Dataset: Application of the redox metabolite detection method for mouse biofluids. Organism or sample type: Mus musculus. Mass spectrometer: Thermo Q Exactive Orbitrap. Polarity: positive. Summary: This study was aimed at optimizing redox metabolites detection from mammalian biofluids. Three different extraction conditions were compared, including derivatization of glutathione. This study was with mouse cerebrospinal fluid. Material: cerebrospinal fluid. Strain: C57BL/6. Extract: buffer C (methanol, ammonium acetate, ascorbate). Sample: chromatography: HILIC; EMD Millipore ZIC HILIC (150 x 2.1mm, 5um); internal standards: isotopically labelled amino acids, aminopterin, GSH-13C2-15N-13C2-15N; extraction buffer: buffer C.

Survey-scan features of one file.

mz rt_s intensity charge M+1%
275.164 408 1.9e4 - -
221.138 408 1.6e4 - -
179.128 408 1.5e4 - -
207.062 410 4.2e4 - -
338.341 410 2.3e4 - -
79.021 410 2.0e4 - -
187.096 410 1.7e4 - -
448.085 411 2.7e4 - -
213.185 411 2.7e4 - -
138.091 411 2.7e4 - -
169.086 411 2.6e4 - -
186.076 411 2.5e4 - -
317.149 411 2.3e4 - -
159.065 411 2.0e4 - -
163.112 411 1.8e4 - -
118.050 411 1.6e4 - -
354.284 413 3.1e4 - -
109.101 413 2.8e4 - -
196.126 413 2.6e4 - -
256.175 413 2.3e4 - -
496.420 413 2.2e4 - -
336.105 413 2.2e4 - -
376.305 413 1.5e4 - -
196.980 414 7.3e4 - -
143.040 414 3.7e4 - -
278.012 414 2.7e4 - -
341.396 414 2.5e4 - -
148.097 414 2.4e4 - -
489.361 414 2.3e4 - -
183.138 414 2.2e4 - -
472.988 414 2.2e4 - -
122.096 414 2.1e4 - -
137.025 414 1.6e4 - -
469.017 416 3.2e4 - -
832.238 416 2.2e4 - -
279.180 416 2.1e4 - -
230.175 416 2.1e4 - -
361.221 416 1.8e4 - -
187.133 416 1.7e4 - -
84.044 416 1.6e4 - -
127.050 417 2.2e4 - -
170.165 419 3.8e4 - -
155.010 419 2.4e4 - -
131.118 419 2.0e4 - -
156.102 419 1.9e4 - -
144.175 419 1.6e4 - -
257.074 420 6.0e4 - -
129.102 420 5.6e4 - -
408.367 420 3.6e4 - -
175.071 420 3.5e4 - -
621.438 420 3.5e4 - -
312.362 420 3.0e4 - -
197.053 420 2.9e4 - -
117.139 420 2.5e4 - -
111.055 420 2.4e4 - -
326.378 420 2.3e4 - -
300.201 420 2.2e4 - -
125.107 420 2.2e4 - -
439.381 420 2.2e4 - -
126.091 420 2.1e4 - -
175.043 420 2.0e4 - -
158.045 420 1.9e4 - -
273.048 420 1.9e4 - -
186.196 420 1.7e4 - -
72.081 422 5.3e4 - -
167.154 422 2.9e4 - -
142.086 422 2.3e4 - -
236.059 422 2.1e4 - -
228.050 423 3.2e4 - -
123.097 423 2.9e4 - -
74.098 423 2.4e4 - -
247.226 423 2.3e4 - -
436.959 423 2.0e4 - -
137.046 425 3.9e4 - -
175.112 425 2.1e4 - -
144.927 426 3.5e4 - -
154.134 426 2.1e4 - -
170.129 426 1.6e4 - -
187.133 426 1.5e4 - -
493.407 428 2.9e4 - -
262.143 428 1.8e4 - -
116.016 428 1.6e4 - -
476.198 428 1.5e4 - -
157.086 428 1.4e4 - -
170.118 429 1.8e4 - -
293.174 429 1.3e4 - -
329.159 431 2.0e4 - -
124.041 431 1.5e4 - -
189.073 432 3.5e4 - -
314.146 432 2.5e4 - -
244.932 432 2.5e4 - -
175.043 432 1.7e4 - -
322.910 432 1.7e4 - -
413.265 432 1.7e4 - -
557.246 434 3.1e4 - -
115.075 434 2.8e4 - -
268.190 434 2.6e4 - -
181.122 434 2.5e4 - -
242.284 434 1.8e4 - -
213.185 434 1.8e4 - -
285.058 435 6.2e4 - -
90.091 435 4.4e4 - -
306.081 435 3.1e4 - -
284.098 435 2.7e4 - -
319.284 435 2.3e4 - -
203.143 435 2.0e4 - -
205.137 435 2.0e4 - -
221.074 435 1.9e4 - -
224.083 437 2.4e4 - -
522.384 437 2.1e4 - -
99.055 437 2.1e4 - -
121.101 437 1.8e4 - -
191.128 437 1.7e4 - -
98.984 438 3.8e4 - -
267.983 438 2.4e4 - -
223.096 438 1.8e4 - -
600.467 438 1.5e4 - -
115.123 440 7.7e4 - -
245.065 440 7.5e4 - -
150.998 440 6.2e4 - -
308.133 440 3.9e4 - -
466.017 440 3.2e4 - -
220.133 440 2.3e4 - -
173.201 440 1.7e4 - -
156.102 440 1.7e4 - -
166.134 440 1.6e4 - -
163.112 440 1.6e4 - -
162.040 441 7.2e4 - -
119.034 441 4.9e4 - -
121.087 441 2.5e4 - -
240.109 441 2.4e4 - -
760.218 441 2.3e4 - -
238.180 441 2.2e4 - -
354.285 441 2.0e4 - -
172.980 441 1.9e4 - -
150.128 443 1.8e4 - -
365.006 443 1.8e4 - -
187.096 443 1.7e4 - -
305.303 443 1.7e4 - -
294.263 443 1.5e4 - -
141.066 443 1.5e4 - -
422.195 444 3.4e4 - -
273.991 444 2.2e4 - -
120.089 444 2.1e4 - -
355.116 444 1.9e4 - -
425.287 444 1.9e4 - -
195.138 444 1.7e4 - -
130.067 446 6.7e4 - -
124.039 446 3.3e4 - -
185.154 446 2.9e4 - -
230.175 446 2.3e4 - -
232.031 446 2.1e4 - -
154.134 446 1.9e4 - -
118.123 447 5.3e4 - -
191.038 447 5.3e4 - -
122.089 447 2.7e4 - -
239.128 447 2.2e4 - -
125.107 447 1.8e4 - -
115.050 447 1.7e4 - -
147.044 449 2.7e4 - -
234.149 449 2.3e4 - -
91.054 449 2.3e4 - -
247.092 449 2.2e4 - -
306.300 449 2.1e4 - -
175.112 449 2.1e4 - -
317.149 449 1.9e4 - -
133.061 449 1.8e4 - -
338.341 449 1.7e4 - -
177.112 449 1.6e4 - -
270.279 449 1.5e4 - -
127.076 450 6.5e4 - -
189.123 450 5.9e4 - -
236.072 450 4.5e4 - -
123.044 450 4.3e4 - -
173.081 450 3.4e4 - -
82.014 450 2.4e4 - -
129.091 450 1.9e4 - -
170.118 450 1.9e4 - -
277.237 450 1.8e4 - -
211.180 450 1.7e4 - -
133.101 450 1.7e4 - -
354.123 450 1.4e4 - -
175.058 452 3.5e4 - -
168.138 452 2.2e4 - -
159.065 452 1.8e4 - -
450.022 453 3.6e4 - -
197.975 453 3.3e4 - -
212.164 453 2.7e4 - -
127.112 453 2.5e4 - -
307.039 453 2.4e4 - -
169.086 453 2.0e4 - -
227.200 453 1.4e4 - -
156.074 455 6.4e4 - -
256.092 455 3.0e4 - -
400.253 455 2.9e4 - -
277.040 455 2.4e4 - -
333.299 455 2.3e4 - -
214.253 455 2.2e4 - -
126.091 455 2.2e4 - -
180.102 455 2.1e4 - -
173.118 455 1.7e4 - -
187.133 455 1.3e4 - -
476.321 456 2.8e4 - -
251.988 456 2.6e4 - -
144.096 456 2.3e4 - -
319.078 456 1.7e4 - -
218.987 458 5.7e4 - -
229.043 458 2.4e4 - -
240.969 458 1.9e4 - -
239.128 458 1.7e4 - -
214.984 458 1.5e4 - -
181.122 459 2.7e4 - -
120.089 459 1.9e4 - -
223.169 459 1.6e4 - -
139.018 461 7.0e4 - -
170.964 461 5.3e4 - -
307.065 461 4.5e4 - -
196.126 461 1.8e4 - -
539.163 461 1.8e4 - -
422.028 462 5.3e4 - -
146.081 462 4.4e4 - -
79.021 462 2.4e4 - -
425.363 462 2.0e4 - -
760.218 462 2.0e4 - -
469.017 462 1.4e4 - -
126.055 464 3.1e4 - -
278.268 464 3.0e4 - -
143.082 464 3.0e4 - -
189.148 464 2.7e4 - -
124.897 464 2.3e4 - -
277.179 464 1.9e4 - -
420.996 465 2.3e4 - -
121.101 465 2.0e4 - -
203.143 465 1.8e4 - -
270.217 465 1.7e4 - -
489.360 465 1.6e4 - -
213.185 465 1.5e4 - -
141.139 465 1.4e4 - -
161.092 467 5.7e4 - -
229.154 467 2.9e4 - -
546.463 467 2.4e4 - -
129.066 467 1.4e4 - -
311.980 469 2.8e4 - -
118.068 469 2.6e4 - -
222.097 469 2.3e4 - -
389.000 470 6.3e4 - -
410.991 470 3.8e4 - -
580.322 470 3.1e4 - -
441.022 470 2.6e4 - -
621.439 470 2.2e4 - -
293.174 470 2.0e4 - -
278.087 472 4.0e4 - -
575.014 472 3.3e4 - -
266.961 472 2.9e4 - -
498.991 472 2.8e4 - -
200.023 472 2.3e4 - -
539.163 472 2.0e4 - -
244.013 472 1.8e4 - -
209.041 473 2.8e4 - -
314.146 473 2.4e4 - -
318.079 473 2.3e4 - -
128.071 473 2.2e4 - -
601.522 473 2.1e4 - -
390.954 473 2.0e4 - -
313.001 473 1.8e4 - -
424.015 473 1.8e4 - -
452.394 473 1.8e4 - -
221.117 473 1.6e4 - -
354.083 475 4.4e4 - -
359.039 475 3.6e4 - -
155.010 475 3.2e4 - -
228.035 475 3.2e4 - -
147.029 475 2.7e4 - -
200.201 475 1.9e4 - -
100.039 475 1.6e4 - -
581.030 476 7.1e4 - -
210.006 476 5.4e4 - -
250.029 476 4.4e4 - -
559.036 476 3.6e4 - -
166.107 476 3.4e4 - -
535.264 476 3.1e4 - -
173.092 476 2.9e4 - -
373.022 476 2.6e4 - -
164.055 476 2.6e4 - -
198.112 476 2.5e4 - -
122.096 476 2.5e4 - -
214.253 476 2.3e4 - -
189.123 476 2.2e4 - -
222.112 476 2.2e4 - -
381.021 476 2.0e4 - -
270.315 476 1.9e4 - -
142.086 476 1.7e4 - -
227.200 476 1.7e4 - -
225.048 478 5.6e4 - -
609.026 478 4.7e4 - -
157.122 478 3.2e4 - -
175.112 478 2.9e4 - -
146.118 478 2.8e4 - -
207.061 478 2.3e4 - -
225.018 478 1.7e4 - -
239.128 478 1.7e4 - -
185.056 479 6.1e4 - -
167.045 479 2.7e4 - -
188.129 479 2.7e4 - -
531.041 479 2.7e4 - -
326.088 479 2.4e4 - -
247.226 479 2.4e4 - -
157.086 479 2.1e4 - -
156.102 479 2.1e4 - -
438.986 479 1.8e4 - -
665.464 479 1.5e4 - -
361.005 481 4.0e4 - -
553.035 481 2.4e4 - -
118.050 481 2.3e4 - -
279.118 482 4.7e4 - -
154.086 482 2.5e4 - -
331.044 482 2.5e4 - -
312.362 482 2.0e4 - -
446.053 482 2.0e4 - -
220.133 482 1.9e4 - -
367.022 484 7.7e4 - -
711.069 484 4.9e4 - -
156.984 484 3.3e4 - -
285.200 484 2.6e4 - -
263.024 484 2.5e4 - -
131.118 484 2.4e4 - -
165.087 484 2.3e4 - -
262.143 484 2.3e4 - -
317.149 484 2.3e4 - -
550.217 484 2.3e4 - -
128.071 484 2.2e4 - -
345.027 484 2.1e4 - -
275.258 484 2.0e4 - -
334.337 484 1.9e4 - -
166.134 484 1.8e4 - -
713.066 485 7.7e4 - -
715.063 485 5.2e4 - -
255.118 485 4.3e4 - -
338.050 485 4.0e4 - -
717.058 485 3.1e4 - -
177.043 485 2.9e4 - -
614.482 485 2.9e4 - -
298.093 485 2.7e4 - -
115.957 485 2.6e4 - -
217.107 485 2.3e4 - -
159.100 485 1.8e4 - -
141.066 485 1.7e4 - -
263.000 487 5.1e4 - -
284.981 487 5.0e4 - -
340.047 487 3.1e4 - -
258.044 487 3.0e4 - -
709.071 487 2.8e4 - -
236.113 487 2.6e4 - -
230.175 487 2.4e4 - -
125.107 487 2.0e4 - -
198.010 488 3.7e4 - -
80.948 490 4.1e4 - -
182.033 490 3.4e4 - -
216.018 490 2.8e4 - -
202.035 490 2.8e4 - -
317.032 490 2.5e4 - -
203.015 490 2.4e4 - -
116.107 490 2.3e4 - -
621.438 490 2.3e4 - -
72.081 490 1.9e4 - -
238.966 490 1.7e4 - -
194.049 490 1.6e4 - -
234.134 490 1.5e4 - -
190.972 490 1.4e4 - -
365.173 491 5.3e4 - -
172.097 491 3.8e4 - -
203.139 491 3.2e4 - -
240.096 491 3.2e4 - -
168.077 491 2.7e4 - -
170.117 491 2.6e4 - -
340.267 491 2.3e4 - -
425.363 491 2.3e4 - -
259.092 491 2.2e4 - -
333.299 491 2.0e4 - -
185.092 491 1.9e4 - -
288.253 491 1.9e4 - -
213.185 491 1.7e4 - -
183.162 493 4.3e4 - -
403.993 493 3.9e4 - -
362.211 493 3.5e4 - -
157.086 493 2.0e4 - -
189.051 493 1.8e4 - -
163.112 493 1.6e4 - -
132.102 494 2.6e4 - -
368.972 494 2.4e4 - -
127.050 494 1.8e4 - -
405.001 496 4.0e4 - -
267.028 497 3.7e4 - -
251.051 497 2.5e4 - -
168.138 497 1.6e4 - -
190.993 499 6.0e4 - -
276.144 499 5.6e4 - -
372.065 499 3.1e4 - -
277.179 499 2.1e4 - -
75.093 499 2.0e4 - -
